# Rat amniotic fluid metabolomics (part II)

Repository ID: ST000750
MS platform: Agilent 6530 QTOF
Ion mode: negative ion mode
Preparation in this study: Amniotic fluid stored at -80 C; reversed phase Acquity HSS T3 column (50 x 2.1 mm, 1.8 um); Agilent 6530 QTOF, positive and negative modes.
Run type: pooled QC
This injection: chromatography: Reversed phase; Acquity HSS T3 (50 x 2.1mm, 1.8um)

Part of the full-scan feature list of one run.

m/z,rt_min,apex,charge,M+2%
528.928,0.70,1.4e3,-,-
338.013,0.70,1.4e3,-,-
470.972,0.70,1.3e3,-,-
622.865,0.70,1.2e3,-,-
432.014,0.70,1.2e3,-,-
624.862,0.70,1.2e3,-,-
360.028,0.70,1.1e3,-,-
855.029,0.71,2.9e3,-,-
429.001,0.71,2.6e3,-,-
524.975,0.71,2.3e3,-,-
546.958,0.71,1.8e3,-,-
646.851,0.71,1.7e3,-,-
706.964,0.71,1.7e3,-,-
702.810,0.71,1.2e3,-,-
457.938,0.71,1.2e3,-,-
474.029,0.71,1.1e3,-,-
194.023,0.71,1.1e3,-,-
486.939,0.71,9.7e2,-,-
369.004,0.71,9.6e2,-,-
279.908,0.72,2.9e3,-,-
324.980,0.72,2.6e3,-,-
470.825,0.72,1.5e3,-,-
333.041,0.72,1.2e3,-,-
409.054,0.72,1.1e3,-,-
209.064,0.73,3.6e3,-,-
316.887,0.73,1.3e3,-,-
151.005,0.74,1.4e3,-,-
284.843,0.74,1.2e3,-,-
134.863,0.74,1.0e3,-,-
184.021,0.75,2.7e3,-,-
205.838,0.75,2.1e3,-,-
339.963,0.75,1.5e3,-,-
88.983,0.75,1.5e3,-,-
294.815,0.75,1.3e3,-,-
102.956,0.75,1.3e3,-,-
160.025,0.75,1.1e3,-,-
226.974,0.75,9.9e2,-,-
96.959,0.75,3.2e3,-,-
161.045,0.75,2.0e3,-,-
134.891,0.75,1.9e3,-,-
207.836,0.75,1.8e3,-,-
160.960,0.75,1.1e3,-,-
257.819,0.75,1.0e3,-,-
236.857,0.76,1.5e3,-,-
162.972,0.76,1.4e3,-,-
291.888,0.76,1.3e3,-,-
160.057,0.76,1.2e3,-,-
292.817,0.76,1.2e3,-,-
176.900,0.76,1.0e3,-,-
223.974,0.77,3.8e3,-,-
207.049,0.77,1.7e3,-,-
214.968,0.77,1.7e3,-,-
176.993,0.77,1.5e3,-,-
293.053,0.77,1.5e3,-,-
159.028,0.77,1.3e3,-,-
204.015,0.77,1.2e3,-,-
229.045,0.77,1.0e3,-,-
206.942,0.78,4.1e3,-,-
103.004,0.78,2.4e3,-,-
280.041,0.78,2.3e3,-,-
143.032,0.78,2.0e3,-,-
376.912,0.78,1.2e3,-,-
324.092,0.78,1.0e3,-,-
194.990,0.78,9.7e2,-,-
303.032,0.79,4.0e3,1,-
316.955,0.79,3.7e3,-,-
318.956,0.79,2.9e3,-,-
252.979,0.79,2.4e3,-,-
245.030,0.79,2.1e3,-,-
373.009,0.79,1.9e3,-,-
256.981,0.79,1.7e3,-,-
247.087,0.79,1.6e3,-,-
428.973,0.79,1.1e3,-,-
328.107,0.80,5.0e3,-,-
267.070,0.80,4.4e3,-,-
371.010,0.80,3.7e3,-,-
326.988,0.80,3.0e3,-,-
285.080,0.80,2.5e3,-,-
253.092,0.80,2.4e3,-,-
311.036,0.80,1.6e3,-,-
375.021,0.80,1.5e3,-,-
342.969,0.80,1.5e3,-,-
170.023,0.80,1.1e3,-,-
230.961,0.80,1.1e3,-,-
333.095,0.80,3.9e3,-,-
381.039,0.80,2.7e3,-,-
302.031,0.80,2.6e3,-,-
425.064,0.80,1.9e3,-,-
308.932,0.80,1.0e3,-,-
305.014,0.80,1.0e3,-,-
388.101,0.80,9.5e2,-,-
410.023,0.81,2.2e3,-,-
310.109,0.81,1.5e3,-,-
419.048,0.81,1.1e3,-,-
464.077,0.81,1.1e3,-,-
349.124,0.82,2.6e3,-,-
300.009,0.82,2.4e3,-,-
359.994,0.82,2.1e3,-,-
355.967,0.82,2.0e3,-,-
196.028,0.82,2.0e3,-,-
